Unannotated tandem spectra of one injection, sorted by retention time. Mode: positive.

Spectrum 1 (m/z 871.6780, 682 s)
Abundant (over 50%): 593.558 227.060
Less abundant (10 to 50%): 592.551 533.513 594.561 431.127 534.512 595.567
Low abundance (up to 10%): 596.562 703.198 465.478 830.672 360.410 466.752

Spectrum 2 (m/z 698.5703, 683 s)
Abundant (over 50%): 227.059 567.162 431.118
Less abundant (10 to 50%): 363.096 159.043 295.069 560.199 254.235 696.854 640.045 293.342 633.725 696.344 627.242

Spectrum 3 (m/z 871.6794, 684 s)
Abundant (over 50%): 593.559 227.059
Less abundant (10 to 50%): 592.555 594.567 533.510 534.517 363.097 159.038
Low abundance (up to 10%): 431.126 567.162 595.566 870.012 535.518 867.980

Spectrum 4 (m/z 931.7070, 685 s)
Abundant (over 50%): 593.561 565.516
Less abundant (10 to 50%): 653.611 566.517 227.063 503.485 594.564 885.981 566.563 654.616 607.536 606.535 930.160 579.543

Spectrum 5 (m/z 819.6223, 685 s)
Abundant (over 50%): 323.265 283.248 305.247 760.871 707.729 817.961 647.694 816.953 703.833
Less abundant (10 to 50%): 227.061 508.822 361.336 384.425 259.221

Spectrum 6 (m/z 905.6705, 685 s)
Abundant (over 50%): 227.059 903.024 904.029
Less abundant (10 to 50%): 406.381 591.547 635.188 363.101 661.614 703.208 388.359 771.223 431.110 902.010 295.075

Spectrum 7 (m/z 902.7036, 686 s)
Abundant (over 50%): 227.060 431.118 363.100
Less abundant (10 to 50%): 845.955 349.295 842.977 901.019 159.038 635.183 900.029 406.391 515.484 605.579 785.883

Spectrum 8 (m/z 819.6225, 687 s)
Abundant (over 50%): 816.953 759.871 323.265
Less abundant (10 to 50%): 306.250 817.954 324.269 287.228 422.489 705.786 708.749 259.219 283.253 305.246 185.964

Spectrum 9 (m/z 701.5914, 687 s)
Abundant (over 50%): 431.122 227.061 698.821 699.329
Less abundant (10 to 50%): 699.831 159.040 567.164 363.098 459.536 375.364 590.674 477.480 432.128 589.662

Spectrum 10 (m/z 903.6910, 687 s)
Abundant (over 50%): 227.060 902.004 349.293
Less abundant (10 to 50%): 520.495 295.081 843.987 635.180 901.015 431.121 343.341 360.357 883.966 771.221 406.379

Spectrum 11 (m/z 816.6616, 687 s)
Abundant (over 50%): 814.942 227.061 759.860 305.251 756.914
Less abundant (10 to 50%): 159.039 813.948 761.882 323.264 334.319 431.109 379.355 703.793 707.732

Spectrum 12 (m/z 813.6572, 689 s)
Abundant (over 50%): 756.903 362.331 567.158 759.867 305.249 287.233 754.924 227.056 705.782
Less abundant (10 to 50%): 177.170 323.269 333.327 213.190 379.354

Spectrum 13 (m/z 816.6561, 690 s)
Abundant (over 50%): 323.266 759.865 814.950 259.230 305.245 293.313 760.863 227.064 287.230 700.815 644.744
Less abundant (10 to 50%): 756.899 699.812 761.873

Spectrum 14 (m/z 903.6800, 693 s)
Abundant (over 50%): 227.058
Less abundant (10 to 50%): 901.989 363.104 703.206 635.173 431.118 661.620 771.219 303.302 499.138 772.207 520.486 592.523 548.548

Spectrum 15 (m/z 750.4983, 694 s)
Abundant (over 50%): 709.721 710.723 711.726
Less abundant (10 to 50%): 748.897 712.720 448.120 689.842 688.841 363.351 227.060 200.186
Low abundance (up to 10%): 713.721 693.677 506.590

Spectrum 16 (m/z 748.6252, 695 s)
Abundant (over 50%): 709.720 711.721
Less abundant (10 to 50%): 710.727 688.835 227.058 712.728 494.801 689.845 745.912
Low abundance (up to 10%): 363.096 321.030 446.541 746.931 283.352

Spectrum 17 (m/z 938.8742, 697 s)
Abundant (over 50%): 227.058
Less abundant (10 to 50%): 363.092 635.182 537.485 541.462 431.124 159.036 557.492 659.608 660.601 614.563 935.990 494.812 558.495

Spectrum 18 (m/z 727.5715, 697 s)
Abundant (over 50%): 618.697 619.694 685.758 506.509 252.996
Less abundant (10 to 50%): 616.680 686.766 261.196 227.062 512.606 321.020 673.779 457.056 652.804

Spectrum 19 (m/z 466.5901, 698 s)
Abundant (over 50%): 159.042 227.090 448.669 329.330 245.047 347.422 227.066
Less abundant (10 to 50%): 354.988 464.663 382.285 464.740 399.165 329.391

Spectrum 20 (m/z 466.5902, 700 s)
Abundant (over 50%): 464.747 297.365 227.070 159.041 329.410 422.681 398.124
Less abundant (10 to 50%): 190.999 228.072 437.256 268.001 299.966 420.172

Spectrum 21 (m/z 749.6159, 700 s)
Abundant (over 50%): 709.725
Less abundant (10 to 50%): 711.722 710.727 227.060 712.722 576.663 688.839 494.794
Low abundance (up to 10%): 446.530 363.105 694.684 713.729 522.847 272.725

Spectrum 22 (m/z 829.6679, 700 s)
Abundant (over 50%): 374.338 227.060 659.759 771.925 770.925 334.325 719.786 658.748 828.129 159.043 363.102 303.320 716.769 300.303

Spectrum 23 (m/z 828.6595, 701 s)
Abundant (over 50%): 716.767 227.060 656.729 718.801 334.324 768.899 375.342 575.631
Less abundant (10 to 50%): 413.412 374.339 770.925 771.942 717.767 658.734

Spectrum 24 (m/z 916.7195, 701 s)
Abundant (over 50%): 915.035
Less abundant (10 to 50%): 591.542 622.570 604.560 506.508 563.530 491.476 536.499 531.491 518.477 651.594 363.095 855.996 227.061

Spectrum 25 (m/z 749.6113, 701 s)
Abundant (over 50%): 709.720 711.722 710.721
Less abundant (10 to 50%): 712.722 747.867 494.812 705.877 159.038 227.058 747.205 269.227 688.833 693.715 709.309

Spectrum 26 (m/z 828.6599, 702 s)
Abundant (over 50%): 768.903 374.339 712.833 334.328 227.062 328.316 335.324 332.304
Less abundant (10 to 50%): 658.737 306.312 717.766 260.292 300.299 716.773

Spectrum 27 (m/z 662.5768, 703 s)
Abundant (over 50%): 227.054 363.096 420.509 550.633 551.632 431.114
Less abundant (10 to 50%): 159.037 531.663 336.335 262.304 393.311 327.273 438.450 535.825

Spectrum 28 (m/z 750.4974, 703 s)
Abundant (over 50%): 709.719 711.726
Less abundant (10 to 50%): 710.722 712.725 227.057 747.867 748.883 494.803 159.039 705.841 713.721 577.662 363.103 387.384

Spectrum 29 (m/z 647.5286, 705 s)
Abundant (over 50%): 535.581
Less abundant (10 to 50%): 536.583 423.401
Low abundance (up to 10%): 405.383 591.670 461.470

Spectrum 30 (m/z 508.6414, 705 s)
Abundant (over 50%): 227.055 159.039 271.923 505.209 384.401 464.732
Less abundant (10 to 50%): 454.002 330.270 506.078 506.717 506.810 377.183 469.573 438.710

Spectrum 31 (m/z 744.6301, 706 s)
Abundant (over 50%): 742.878 227.061 709.721 205.185
Less abundant (10 to 50%): 632.724 633.722 165.167 495.808 575.640 688.851 293.236 270.124 309.305 123.146

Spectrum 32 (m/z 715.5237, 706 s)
Abundant (over 50%): 647.758
Less abundant (10 to 50%): 649.768 535.577 648.761 196.971 243.293 699.825 227.060 379.080 301.854 269.100 522.747
Low abundance (up to 10%): 643.060 646.735

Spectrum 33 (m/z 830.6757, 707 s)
Abundant (over 50%): 828.960
Less abundant (10 to 50%): 227.056 277.240 770.927 295.259
Low abundance (up to 10%): 598.697 334.323 711.875 544.544 656.734 768.901 499.149 575.641 769.918

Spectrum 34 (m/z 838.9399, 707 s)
Abundant (over 50%): 227.059
Less abundant (10 to 50%): 635.182 567.165 703.199 771.224 431.119 783.960 784.961 295.081 295.256 433.133
Low abundance (up to 10%): 835.964 728.853 389.447

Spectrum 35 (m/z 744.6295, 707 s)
Abundant (over 50%): 742.875 632.711
Less abundant (10 to 50%): 227.062 308.291 630.693 633.713 688.855 207.235 405.117 635.690 518.515 251.210 520.526 631.695

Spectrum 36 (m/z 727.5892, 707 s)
Abundant (over 50%): 294.273 391.465
Less abundant (10 to 50%): 227.063 431.129 477.544 685.767 686.772 321.011 488.521 477.374 593.101 51.942 492.935 661.106

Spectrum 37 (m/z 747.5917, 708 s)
Abundant (over 50%): 251.212 744.894 709.723
Less abundant (10 to 50%): 205.183 710.724 575.630 269.228 745.901 688.819 711.720 632.713 223.207 252.220 687.806

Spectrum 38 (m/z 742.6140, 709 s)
Abundant (over 50%): 251.214 630.699 575.639 687.811 227.058 631.706 308.297
Less abundant (10 to 50%): 518.525 317.325 205.182 269.233 635.690 223.208 632.726

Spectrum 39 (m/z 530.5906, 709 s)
Abundant (over 50%): 227.060
Less abundant (10 to 50%): 228.066 159.041 496.070 295.093 460.515 497.050 117.934 257.236 244.972 421.054 465.441 528.571 184.973

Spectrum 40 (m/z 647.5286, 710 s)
Abundant (over 50%): 535.580 213.175 537.595
Less abundant (10 to 50%): 536.582 423.405 227.056 589.727 477.547 195.157 455.550 425.420 167.152 214.178 363.356

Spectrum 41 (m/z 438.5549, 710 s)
Abundant (over 50%): 253.990 371.341 372.347 409.102 323.028 158.079 371.403

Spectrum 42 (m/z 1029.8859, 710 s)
Abundant (over 50%): 227.059 351.278
Less abundant (10 to 50%): 1028.298 352.283 295.278 918.072 1027.279 165.175 970.199 919.089 1026.199 923.998 159.042 662.053

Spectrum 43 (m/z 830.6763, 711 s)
Abundant (over 50%): 828.961 334.323 770.922 295.258 227.059
Less abundant (10 to 50%): 658.744 316.305 719.801 307.318 768.906 718.797 288.300 656.722 277.240

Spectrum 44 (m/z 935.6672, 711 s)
Abundant (over 50%): 503.486 693.624 933.045
Less abundant (10 to 50%): 504.492 227.060 607.545 566.517 694.627 932.042 537.488 613.532 594.570 363.098 654.606

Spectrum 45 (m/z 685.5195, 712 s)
Abundant (over 50%): 683.906 363.098 227.059 501.154 522.928 675.361 384.385 665.781 268.327 369.066 668.568 599.709 159.037 175.174

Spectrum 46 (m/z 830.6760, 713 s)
Abundant (over 50%): 828.953 277.241 334.325
Less abundant (10 to 50%): 770.917 658.744 227.059 718.792 768.912 771.932 288.294 352.343 304.299 295.258 286.289

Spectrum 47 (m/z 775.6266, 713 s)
Abundant (over 50%): 663.723 664.740
Less abundant (10 to 50%): 522.855 159.036 772.932 227.061 773.739 431.124 523.567 773.430 551.545 665.736 617.734 335.241

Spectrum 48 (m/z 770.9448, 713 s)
Abundant (over 50%): 227.059 499.140
Less abundant (10 to 50%): 431.119 363.100 159.037 663.706 770.956 635.176 533.548 768.997 263.257 494.788 501.172 224.249

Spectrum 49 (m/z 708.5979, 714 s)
Abundant (over 50%): 495.504 663.773
Less abundant (10 to 50%): 551.595 439.417 496.507 664.778 607.686 552.597 608.685
Low abundance (up to 10%): 665.786 706.822 440.418 383.327 706.867

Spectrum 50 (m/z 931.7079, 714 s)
Abundant (over 50%): 503.485 693.627
Less abundant (10 to 50%): 929.063 227.059 504.492 694.634 930.083 607.550 537.489 653.605 654.619 608.568 566.516 903.965

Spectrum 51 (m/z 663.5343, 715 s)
Abundant (over 50%): 495.503 439.412 496.506
Less abundant (10 to 50%): 607.680 363.104 440.424 227.061 262.307 383.324 661.776 609.706 159.039 551.588 269.224

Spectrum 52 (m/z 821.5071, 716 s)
Abundant (over 50%): 685.768
Less abundant (10 to 50%): 686.768 227.062
Low abundance (up to 10%): 688.758 159.167 161.184 687.771 146.185 162.204 525.974 390.415 561.659 412.988 488.566

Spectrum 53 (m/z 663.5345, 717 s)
Abundant (over 50%): 495.502 439.411 607.682
Less abundant (10 to 50%): 496.507 440.418 608.685 551.588 661.774 363.102 227.059 383.324
Low abundance (up to 10%): 552.589 384.335 497.510

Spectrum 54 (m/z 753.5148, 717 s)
Abundant (over 50%): 685.764 686.768
Less abundant (10 to 50%): 711.725 687.772
Low abundance (up to 10%): 749.866 750.861 710.732 688.801 252.207 709.720 431.120 227.060 712.724 703.782

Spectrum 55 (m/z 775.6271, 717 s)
Abundant (over 50%): 227.060 772.852 663.734 773.867 773.467 421.346 551.549 645.702 270.241 108.130 497.595 646.706 501.146 663.800

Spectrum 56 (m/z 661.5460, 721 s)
Abundant (over 50%): 549.602 225.182 437.423
Less abundant (10 to 50%): 495.507 550.606 439.413 607.687 179.155 197.173 496.509 438.426 262.302 325.247 207.160

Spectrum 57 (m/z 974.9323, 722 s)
Abundant (over 50%): 227.060
Less abundant (10 to 50%): 363.102 703.206 295.074 972.189 431.116 839.244 364.108 499.144 309.276 704.206 518.609 315.381 907.273

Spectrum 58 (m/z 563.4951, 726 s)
Abundant (over 50%): 227.060 363.101 431.121 159.040
Less abundant (10 to 50%): 295.080 339.329 452.527 451.519 499.152 91.021 497.210 466.771 426.143 244.054

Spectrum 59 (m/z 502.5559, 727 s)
Abundant (over 50%): 227.057 500.757 363.102
Less abundant (10 to 50%): 499.602 343.146 228.062 437.419 390.044 500.687 315.236 159.036 160.042 364.112 184.973

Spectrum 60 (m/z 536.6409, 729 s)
Abundant (over 50%): 534.818 472.020 534.970 227.066 270.297 504.355 534.643 534.768 533.574 204.001 295.076 363.956 521.065 534.088

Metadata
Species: Cyanobacteria
Mass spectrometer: maXis
Preparation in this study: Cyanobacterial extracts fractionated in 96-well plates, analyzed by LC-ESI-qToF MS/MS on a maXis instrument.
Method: LC-ESI-qToF MS/MS, maXis
Study: Cyanobacteria
Accession: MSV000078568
